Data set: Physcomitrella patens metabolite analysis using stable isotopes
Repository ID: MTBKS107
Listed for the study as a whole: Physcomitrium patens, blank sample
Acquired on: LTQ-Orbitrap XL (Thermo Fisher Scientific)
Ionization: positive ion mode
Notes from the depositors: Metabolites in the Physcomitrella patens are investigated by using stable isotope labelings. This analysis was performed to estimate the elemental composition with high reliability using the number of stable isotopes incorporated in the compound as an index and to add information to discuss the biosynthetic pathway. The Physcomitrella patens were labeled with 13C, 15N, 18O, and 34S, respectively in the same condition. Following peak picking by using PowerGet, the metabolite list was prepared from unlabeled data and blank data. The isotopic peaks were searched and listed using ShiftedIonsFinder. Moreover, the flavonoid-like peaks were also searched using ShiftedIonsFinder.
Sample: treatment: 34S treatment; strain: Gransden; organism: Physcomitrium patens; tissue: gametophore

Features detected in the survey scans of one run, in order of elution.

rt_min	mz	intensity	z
14.80	339.129	3.8e4	-
14.80	286.074	3.1e4	-
14.80	288.070	1.9e4	-
14.80	384.187	1.8e4	-
14.85	173.136	3.9e4	-
14.85	300.054	3.4e4	-
14.85	302.049	2.4e4	-
14.89	180.136	1.3e5	2
14.89	353.108	9.9e4	1
14.89	398.166	7.6e4	-
14.89	335.097	4.6e4	-
14.89	456.154	3.5e4	-
14.89	458.150	2.4e4	-
14.89	563.730	2.4e4	2
14.89	1126.454	1.7e4	1
14.93	179.639	4.1e4	-
14.93	407.027	3.4e4	-
14.97	171.149	1.2e5	-
15.01	247.129	5.1e4	-
15.06	401.017	4.3e4	-
15.06	437.064	3.4e4	-
15.06	404.153	2.8e4	-
15.06	412.082	1.9e4	-
15.06	494.187	1.7e4	1
15.09	218.549	7.9e4	-
15.09	436.090	3.9e4	-
15.09	349.197	3.6e4	1
15.09	399.197	3.4e4	-
15.09	435.082	3.2e4	-
15.09	492.183	3.2e4	-
15.13	120.081	1.3e5	-
15.13	596.266	1.1e5	1
15.13	188.141	4.0e4	-
15.13	186.076	2.3e4	-
15.13	551.209	2.0e4	-
15.13	293.134	2.0e4	-
15.13	363.176	1.8e4	-
15.13	371.054	1.7e4	-
15.16	441.187	1.1e5	1
15.16	547.250	3.9e4	-
15.16	375.276	3.6e4	1
15.16	664.392	3.3e4	-
15.16	389.303	3.0e4	-
15.19	431.112	6.4e4	1
15.19	121.084	4.0e4	-
15.19	194.639	3.2e4	2
15.19	149.060	2.8e4	-
15.19	266.011	2.5e4	-
15.19	167.083	1.9e4	-
15.19	388.271	1.7e4	-
15.22	407.248	1.2e5	1
15.22	231.050	1.0e5	1
15.22	240.181	6.1e4	1
15.22	195.123	5.8e4	-
15.22	195.528	4.2e4	-
15.22	281.107	3.7e4	-
15.22	260.139	3.7e4	-
15.22	195.145	3.6e4	-
15.22	389.299	3.4e4	-
15.22	425.268	3.2e4	1
15.22	349.022	2.8e4	-
15.22	389.281	2.7e4	-
15.22	259.081	1.9e4	-
15.22	166.081	1.9e4	-
15.25	277.092	1.0e5	1
15.25	205.125	8.6e4	2
15.25	390.048	5.9e4	1
15.25	330.218	3.9e4	1
15.25	237.087	3.8e4	-
15.25	302.186	3.7e4	1
15.25	127.039	3.6e4	-
15.25	605.219	3.6e4	-
15.25	389.041	2.9e4	-
15.25	342.197	2.8e4	-
15.25	384.115	2.7e4	-
15.25	452.287	2.5e4	1
15.25	606.224	2.3e4	-
15.28	172.128	6.1e4	2
15.28	445.134	2.5e4	-
15.28	389.307	2.0e4	-
15.30	310.150	5.0e4	1
15.30	286.074	4.0e4	-
15.30	621.241	2.5e4	-
15.30	338.181	2.2e4	-
15.30	610.224	2.1e4	1
15.30	182.081	2.1e4	-
15.30	288.070	2.1e4	-
15.34	408.096	6.6e4	1
15.38	163.133	6.7e4	1
15.38	436.342	6.1e4	1
15.38	298.150	5.1e4	-
15.38	325.186	3.0e4	-
15.38	326.181	2.1e4	-
15.38	342.212	2.1e4	-
15.42	158.003	1.2e5	1
15.42	376.172	1.1e5	1
15.42	375.092	6.6e4	1
15.42	223.660	2.8e4	2
15.42	348.129	2.4e4	-
15.48	957.368	6.0e4	1
15.48	414.161	5.0e4	-
15.48	479.188	4.3e4	-
15.48	397.134	3.6e4	-
15.48	578.316	2.1e4	-
15.50	402.308	1.2e5	1
15.50	510.361	1.1e5	1
15.50	133.086	5.5e4	-
15.50	340.197	4.0e4	-
15.50	170.416	2.2e4	-
15.50	578.371	2.0e4	-
15.50	170.671	2.0e4	-
15.50	295.139	1.9e4	-
15.53	115.075	5.4e4	-
15.53	340.326	3.9e4	-
15.53	343.300	3.1e4	-
15.53	633.444	2.3e4	-
15.55	170.170	1.2e5	2
15.55	170.148	1.2e5	2
15.55	339.342	9.4e4	1
15.55	339.279	9.0e4	1
15.55	339.273	5.9e4	1
15.55	339.359	5.5e4	-
15.55	170.142	5.4e4	2
15.55	181.134	5.3e4	-
15.55	170.184	4.3e4	2
15.55	339.264	4.0e4	-
15.55	170.136	3.9e4	2
15.55	317.225	3.7e4	-
15.55	339.378	3.4e4	-
15.55	339.246	3.1e4	3
15.55	188.636	3.1e4	-
15.55	578.103	2.4e4	-
15.55	361.260	2.2e4	-
15.55	339.226	2.0e4	-
15.55	188.655	1.9e4	-
15.58	375.289	6.4e4	-
15.58	188.628	3.7e4	-
15.58	483.342	3.5e4	1
15.58	188.641	3.4e4	-
15.58	188.625	3.1e4	-
15.58	188.645	3.0e4	-
15.58	188.610	2.7e4	-
15.58	188.648	2.6e4	-
15.58	377.286	2.5e4	-
15.58	188.606	2.4e4	-
15.58	245.186	2.4e4	-
15.58	196.157	2.1e4	-
15.58	197.939	2.0e4	-
15.58	365.298	1.8e4	2
15.58	188.602	1.8e4	-
15.58	188.657	1.7e4	-
15.58	188.598	1.7e4	-
15.60	266.223	1.3e5	1
15.60	170.654	5.5e4	-
15.60	170.666	5.1e4	-
15.60	197.943	3.9e4	-
15.60	188.634	3.6e4	-
15.60	188.621	3.4e4	-
15.60	188.614	3.2e4	-
15.60	188.618	2.9e4	-
15.60	194.165	2.8e4	-
15.60	578.349	2.3e4	-
15.60	188.653	2.3e4	-
15.60	188.650	2.3e4	-
15.60	578.389	2.2e4	-
15.60	182.154	2.1e4	-
15.60	740.612	2.1e4	-
15.60	578.144	1.8e4	-
15.60	578.181	1.8e4	-
15.60	472.590	1.8e4	-
15.60	578.154	1.7e4	-
15.63	170.168	1.4e5	2
15.63	154.123	6.1e4	-
15.63	418.080	5.1e4	-
15.63	339.349	5.1e4	1
15.63	420.076	5.1e4	-
15.63	140.623	4.4e4	-
15.63	339.396	3.9e4	-
15.63	170.417	3.9e4	-
15.63	188.638	3.7e4	-
15.63	188.631	3.4e4	-
15.63	221.092	3.2e4	-
15.63	445.134	3.0e4	-
15.63	340.038	2.9e4	-
15.63	169.902	2.7e4	3
15.63	578.282	2.6e4	-
15.63	578.335	2.4e4	-
15.63	182.165	2.1e4	-
15.63	578.418	1.9e4	-
15.63	578.525	1.7e4	-
15.65	220.118	1.1e5	-
15.65	197.940	3.4e4	-
15.65	195.144	2.9e4	-
15.65	309.097	2.4e4	-
15.65	578.265	2.1e4	-
15.67	298.150	6.2e4	-
15.67	280.228	4.4e4	-
15.67	170.132	2.1e4	-
15.67	339.386	2.0e4	-
15.70	414.161	6.8e4	1
